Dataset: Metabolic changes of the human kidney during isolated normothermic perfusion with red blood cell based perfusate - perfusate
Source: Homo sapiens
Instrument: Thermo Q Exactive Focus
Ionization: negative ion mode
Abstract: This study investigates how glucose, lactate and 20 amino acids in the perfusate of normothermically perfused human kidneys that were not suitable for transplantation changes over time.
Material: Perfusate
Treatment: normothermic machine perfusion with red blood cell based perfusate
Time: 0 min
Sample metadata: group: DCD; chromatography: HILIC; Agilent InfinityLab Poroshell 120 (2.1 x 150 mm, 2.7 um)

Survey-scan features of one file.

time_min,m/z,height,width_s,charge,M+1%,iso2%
6.12,89.047,1.3e5,8,-,-,-
6.12,183.004,1.0e5,44,-,-,-
6.12,149.108,2.6e5,254,-,-,-
6.12,89.001,1.3e5,2,-,-,-
6.14,366.092,3.7e4,28,-,-,-
6.16,206.028,3.8e4,42,-,-,-
6.21,89.047,1.1e5,3,-,-,-
6.21,299.080,6.2e4,44,-,-,-
6.23,92.034,4.7e4,9,-,-,-
6.24,89.002,1.2e5,4,-,-,-
6.24,132.012,4.9e4,47,-,-,-
6.24,105.019,4.4e4,8,-,-,-
6.26,363.028,7.1e4,38,-,-,-
6.26,464.022,3.8e4,36,-,-,-
6.31,264.107,2.2e5,44,-,-,-
6.31,89.047,1.1e5,4,-,-,-
6.32,145.062,5.6e4,36,-,-,-
6.35,89.047,9.9e4,6,-,-,-
6.38,327.102,6.0e4,38,-,-,-
6.38,89.002,1.0e5,6,-,-,-
6.40,89.001,8.4e4,2,-,-,-
6.41,287.052,9.8e4,39,-,-,-
6.50,201.057,1.7e5,47,-,-,-
6.53,89.001,8.5e4,7,-,-,-
6.53,200.061,4.4e4,40,-,-,-
6.53,105.019,4.5e4,3,-,-,-
6.54,155.874,5.4e4,134,-,-,-
6.56,89.002,6.8e4,2,-,-,-
6.57,89.047,8.0e4,3,-,-,-
6.58,105.019,4.8e4,5,-,-,-
6.59,83.033,6.4e4,154,-,-,-
6.59,348.081,4.4e4,30,-,-,-
6.60,171.947,3.9e4,75,-,-,-
6.61,89.046,7.8e4,4,-,-,-
6.66,104.043,6.2e4,39,-,-,-
6.67,89.047,6.4e4,9,-,-,-
6.69,151.040,5.1e4,64,-,-,-
6.70,89.001,6.1e4,1,-,-,-
6.71,105.019,4.5e4,5,-,-,-
6.72,89.002,6.5e4,14,-,-,-
6.74,125.900,3.3e4,5,-,-,-
6.75,105.019,4.5e4,4,-,-,-
6.77,185.043,3.4e4,31,-,-,-
6.88,89.002,5.6e4,4,-,-,-
6.93,245.894,1.7e5,54,-,-,-
6.93,283.078,5.1e4,66,-,-,-
6.93,89.001,5.0e4,6,-,-,-
6.93,191.858,6.0e4,63,-,-,-
6.93,186.041,4.9e4,34,-,-,-
6.97,255.023,4.3e4,39,-,-,-
7.00,176.983,3.6e4,70,-,-,-
7.03,171.049,4.0e4,34,-,-,-
7.04,350.108,5.9e4,24,-,-,-
7.05,89.047,4.8e4,5,-,-,-
7.08,187.051,3.5e4,77,-,-,-
7.11,162.842,3.2e4,44,-,-,-
7.12,89.047,3.6e4,2,-,-,-
7.17,554.346,6.1e4,27,1,33,-
7.18,165.837,7.2e4,53,-,-,-
7.20,373.061,7.2e4,61,-,-,-
7.20,297.079,6.2e4,54,-,-,-
7.21,89.002,3.9e4,5,-,-,-
7.25,190.859,8.0e4,78,-,-,-
7.29,276.077,1.1e5,119,-,-,-
7.29,382.954,3.2e4,40,-,-,-
7.30,163.840,7.4e4,59,-,-,-
7.34,248.080,3.6e4,24,-,-,-
7.36,116.972,5.1e4,87,-,-,-
7.37,194.045,1.3e5,24,-,-,-
7.38,319.006,4.8e4,27,-,-,-
7.38,256.059,3.5e4,51,-,-,-
7.39,457.136,3.7e4,39,-,-,-
7.43,332.083,1.0e5,77,-,-,-
7.44,192.856,5.8e4,76,-,-,-
7.44,346.025,6.3e4,44,-,-,-
7.45,217.878,4.4e4,65,-,-,-
7.50,127.001,2.5e5,81,-,-,-
7.50,219.034,3.9e4,18,-,-,-
7.52,105.989,3.5e4,123,-,-,-
7.55,276.986,4.8e4,45,-,-,-
7.56,368.108,8.1e4,28,-,-,-
7.56,140.986,7.5e4,119,-,-,-
7.56,71.014,2.0e5,22,-,-,-
7.57,143.991,5.2e4,75,-,-,-
7.62,226.065,4.6e4,34,-,-,-
7.62,119.069,3.5e4,27,-,-,-
7.63,283.029,1.3e5,51,-,-,-
7.66,282.033,3.7e4,40,-,-,-
7.67,366.108,1.9e5,33,-,-,-
7.68,463.093,3.9e4,34,-,-,-
7.69,71.014,2.5e5,10,-,-,-
7.72,244.056,1.0e5,19,-,-,-
7.72,279.981,9.0e4,47,-,-,-
7.72,374.148,7.6e4,32,-,-,-
7.73,249.095,2.7e5,46,-,-,-
7.73,267.072,5.0e4,35,-,-,-
7.73,286.025,4.0e4,46,-,-,-
7.74,381.101,4.4e4,36,-,-,-
7.74,232.105,3.9e4,34,-,-,-
7.74,162.049,7.3e4,53,-,-,-
